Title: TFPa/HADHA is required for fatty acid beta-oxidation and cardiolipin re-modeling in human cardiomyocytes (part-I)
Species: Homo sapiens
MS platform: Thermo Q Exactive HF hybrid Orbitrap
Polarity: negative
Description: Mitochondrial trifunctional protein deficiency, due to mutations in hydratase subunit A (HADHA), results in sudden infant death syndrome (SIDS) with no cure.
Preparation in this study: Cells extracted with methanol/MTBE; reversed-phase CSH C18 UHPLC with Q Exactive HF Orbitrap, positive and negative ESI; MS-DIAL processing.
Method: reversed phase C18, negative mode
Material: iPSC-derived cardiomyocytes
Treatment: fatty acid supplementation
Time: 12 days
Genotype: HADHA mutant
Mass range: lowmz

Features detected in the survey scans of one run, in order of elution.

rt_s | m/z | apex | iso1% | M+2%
219 | 212.1303 | 7.7e5 | 12 | -
219 | 212.0555 | 2.5e5 | - | -
219 | 212.9281 | 1.8e5 | - | -
219 | 165.0399 | 1.4e6 | - | -
219 | 313.0785 | 7.7e5 | 18 | -
219 | 239.0593 | 5.0e5 | - | -
219 | 729.1797 | 2.7e5 | 75 | 69
220 | 116.9273 | 8.8e5 | - | -
220 | 855.5049 | 6.7e5 | 48 | 14
220 | 905.5211 | 4.0e5 | 48 | -
220 | 122.0348 | 2.5e5 | - | -
220 | 805.4883 | 2.3e5 | 40 | -
221 | 116.9333 | 1.6e5 | - | -
222 | 925.5230 | 1.4e5 | - | -
222 | 212.1279 | 5.2e5 | - | -
223 | 431.3379 | 1.1e6 | 29 | -
223 | 421.3091 | 2.8e5 | 31 | 42
223 | 157.0510 | 2.2e5 | - | -
223 | 215.8981 | 1.5e5 | - | -
223 | 881.5200 | 1.1e6 | 56 | 21
223 | 116.9273 | 7.6e5 | - | -
223 | 546.3931 | 1.7e5 | - | -
223 | 832.5080 | 1.6e5 | 21 | -
224 | 869.5354 | 5.2e5 | 75 | 17
224 | 212.9260 | 2.1e5 | - | -
224 | 211.2281 | 2.0e5 | - | -
224 | 158.9381 | 1.9e5 | - | -
224 | 901.5230 | 2.1e5 | 43 | -
226 | 133.0131 | 1.7e5 | - | -
226 | 895.4448 | 1.5e5 | - | -
226 | 212.1000 | 1.4e5 | - | -
226 | 102.9307 | 1.4e5 | - | -
226 | 212.0651 | 8.3e5 | - | -
227 | 1152.2078 | 5.7e5 | 28 | -
227 | 139.0059 | 4.5e5 | - | -
227 | 857.5197 | 4.2e5 | 59 | -
227 | 719.4878 | 4.2e5 | 44 | -
227 | 127.9685 | 3.4e5 | - | -
227 | 919.4449 | 3.3e5 | 51 | -
227 | 757.9164 | 2.5e5 | 70 | -
227 | 425.3064 | 4.9e5 | 43 | -
227 | 128.0799 | 2.2e5 | - | -
227 | 135.0347 | 2.0e5 | - | -
227 | 115.9195 | 9.5e5 | - | -
227 | 508.3500 | 3.0e5 | 41 | -
227 | 395.2656 | 1.8e5 | - | -
227 | 1192.7110 | 1.6e5 | 62 | -
227 | 1162.6972 | 1.6e5 | 147 | -
228 | 212.0195 | 7.5e5 | - | -
228 | 121.0283 | 1.5e5 | - | -
228 | 805.4886 | 4.6e5 | 45 | -
229 | 112.9843 | 1.9e5 | - | -
229 | 208.3514 | 1.4e5 | - | -
229 | 212.1290 | 6.6e5 | - | -
229 | 212.0154 | 5.7e5 | - | -
229 | 119.9458 | 1.6e5 | - | -
229 | 409.3113 | 1.4e5 | - | -
230 | 363.3271 | 1.1e6 | 26 | -
230 | 212.1318 | 8.0e5 | - | -
230 | 146.9649 | 6.0e5 | - | -
230 | 212.9251 | 1.9e5 | - | -
230 | 505.3326 | 1.5e5 | - | -
230 | 763.5622 | 1.4e5 | - | -
230 | 778.5161 | 6.6e5 | 52 | 16
230 | 777.5777 | 5.3e5 | 44 | -
230 | 907.5363 | 2.9e5 | 61 | -
230 | 519.3479 | 2.1e5 | 20 | -
230 | 827.5058 | 1.6e5 | - | -
230 | 211.2259 | 1.5e5 | - | -
231 | 112.9844 | 2.4e5 | - | -
231 | 869.5346 | 3.7e5 | 76 | -
231 | 212.9284 | 1.6e5 | - | -
232 | 134.8935 | 1.2e6 | - | -
232 | 831.5050 | 8.3e5 | 52 | 18
232 | 877.5221 | 5.7e5 | 41 | 19
232 | 895.4456 | 2.7e5 | 53 | -
232 | 853.4781 | 2.2e5 | 50 | -
232 | 863.5078 | 2.0e5 | 38 | -
232 | 198.8798 | 1.9e5 | - | -
233 | 208.3497 | 1.4e5 | - | -
233 | 881.5211 | 6.2e5 | 58 | -
233 | 136.8905 | 3.7e5 | - | -
233 | 286.1116 | 1.4e5 | - | -
234 | 769.5037 | 1.4e6 | 52 | -
234 | 116.9273 | 7.1e5 | - | -
234 | 117.0446 | 1.6e5 | - | -
234 | 461.3639 | 1.6e5 | - | -
234 | 834.5868 | 1.5e5 | - | -
234 | 212.1291 | 7.3e5 | - | -
234 | 212.0159 | 6.7e5 | - | -
234 | 915.6001 | 1.9e5 | 58 | -
234 | 114.9350 | 2.6e5 | - | -
235 | 144.0556 | 3.1e5 | - | -
235 | 853.5223 | 6.6e5 | 38 | -
235 | 871.4448 | 6.0e5 | 57 | -
235 | 442.3982 | 3.5e5 | - | -
235 | 192.8797 | 2.8e5 | - | -
235 | 829.4787 | 2.4e5 | 43 | -
235 | 1153.7225 | 2.2e5 | 76 | -
235 | 806.4987 | 2.2e5 | - | -
235 | 192.8853 | 1.6e5 | - | -
236 | 214.0799 | 6.0e5 | - | -
236 | 839.5057 | 2.6e5 | 50 | -
236 | 212.0860 | 9.0e5 | - | -
236 | 694.5039 | 2.7e5 | 41 | -
237 | 907.5354 | 1.1e6 | 54 | 22
237 | 134.8935 | 1.0e6 | - | -
237 | 146.9649 | 2.9e5 | - | -
237 | 807.5042 | 1.2e6 | 48 | 12
237 | 831.5052 | 4.6e5 | 61 | -
237 | 933.5518 | 2.3e5 | 51 | -
237 | 508.3497 | 1.7e5 | - | -
237 | 325.3112 | 1.5e5 | - | -
238 | 212.1337 | 6.0e5 | 12 | -
238 | 845.5353 | 4.5e5 | 63 | -
238 | 212.0557 | 2.8e5 | - | -
238 | 114.9350 | 2.7e5 | - | -
239 | 939.5233 | 7.5e5 | 53 | -
239 | 925.5078 | 2.8e5 | 47 | -
239 | 389.3427 | 2.6e5 | 39 | -
239 | 871.5504 | 6.4e5 | 61 | -
239 | 957.4444 | 5.9e5 | 59 | -
239 | 847.5499 | 4.9e5 | 51 | -
239 | 590.4200 | 3.7e5 | 35 | -
239 | 459.3269 | 3.4e5 | 37 | -
239 | 214.3799 | 3.1e5 | - | -
239 | 214.6308 | 1.7e5 | - | -
239 | 214.3863 | 1.6e5 | - | -
239 | 915.4783 | 1.4e5 | - | -
239 | 212.0900 | 4.6e5 | - | -
239 | 215.8996 | 1.5e5 | - | -
240 | 120.0555 | 4.7e5 | - | -
240 | 311.1688 | 1.8e5 | - | -
240 | 122.9683 | 1.5e5 | - | -
240 | 434.3378 | 1.4e5 | - | -
241 | 782.4991 | 1.1e6 | 54 | 16
241 | 732.4833 | 4.5e5 | 44 | -
241 | 915.5231 | 1.5e5 | - | -
241 | 983.4611 | 9.2e5 | 71 | 37
241 | 965.5388 | 6.8e5 | 59 | 19
241 | 220.8837 | 5.0e5 | - | -
241 | 220.8906 | 2.8e5 | - | -
241 | 221.1346 | 2.4e5 | - | -
241 | 951.5228 | 2.1e5 | - | -
241 | 884.4383 | 1.5e5 | - | -
241 | 672.4164 | 1.5e5 | 36 | -
242 | 208.3505 | 1.4e5 | - | -
243 | 212.0179 | 8.1e5 | 10 | -
243 | 141.0000 | 5.2e5 | - | -
243 | 921.4597 | 2.1e5 | 50 | -
243 | 211.2286 | 1.9e5 | - | -
243 | 118.0035 | 1.9e5 | - | -
243 | 359.1538 | 1.4e5 | - | -
243 | 255.0727 | 1.4e5 | - | -
243 | 211.2260 | 1.7e5 | - | -
244 | 212.9274 | 1.8e5 | - | -
244 | 165.0399 | 1.3e6 | - | -
244 | 223.0278 | 5.9e5 | - | -
244 | 719.5356 | 5.8e5 | 37 | -
244 | 313.0785 | 4.1e5 | - | -
244 | 803.1977 | 3.9e5 | 57 | 54
244 | 241.0563 | 2.5e5 | - | -
244 | 240.0590 | 2.4e5 | - | -
244 | 210.0591 | 2.1e5 | - | -
244 | 897.4601 | 2.0e5 | - | -
244 | 166.0397 | 1.5e5 | - | -
245 | 759.5032 | 6.7e5 | - | -
245 | 760.5122 | 6.0e5 | 43 | -
245 | 619.2963 | 5.9e5 | 32 | -
245 | 212.0590 | 3.7e5 | - | -
245 | 212.0933 | 2.5e5 | - | -
245 | 780.4806 | 1.6e5 | 30 | -
247 | 847.5508 | 9.1e5 | 53 | 15
247 | 769.5039 | 9.1e5 | 42 | -
247 | 407.2957 | 5.1e5 | 39 | -
247 | 941.5382 | 3.5e5 | 56 | -
247 | 719.4880 | 3.1e5 | 55 | -
247 | 114.9350 | 2.6e5 | - | -
247 | 830.4969 | 2.0e5 | 65 | -
247 | 345.3163 | 1.9e5 | - | -
247 | 133.0130 | 1.5e5 | - | -
247 | 873.5661 | 3.2e5 | 66 | -
247 | 675.3906 | 1.6e5 | - | -
247 | 303.2329 | 1.5e5 | - | -
247 | 420.3232 | 1.4e5 | - | -
247 | 481.3309 | 1.4e5 | - | -
247 | 212.0156 | 7.3e5 | - | -
248 | 331.2674 | 2.2e5 | - | -
248 | 128.0341 | 1.4e5 | - | -
249 | 745.5510 | 1.1e6 | 48 | 10
249 | 795.5197 | 4.0e5 | 51 | -
249 | 911.5583 | 2.9e5 | - | -
249 | 827.5553 | 2.0e5 | 46 | -
249 | 735.5224 | 1.7e5 | - | -
249 | 171.1018 | 1.7e5 | - | -
249 | 685.5277 | 1.6e5 | 52 | -
249 | 304.2477 | 1.6e5 | - | -
249 | 736.5147 | 1.3e6 | 50 | 13
249 | 722.4990 | 3.6e5 | 52 | -
250 | 142.0192 | 2.8e5 | - | -
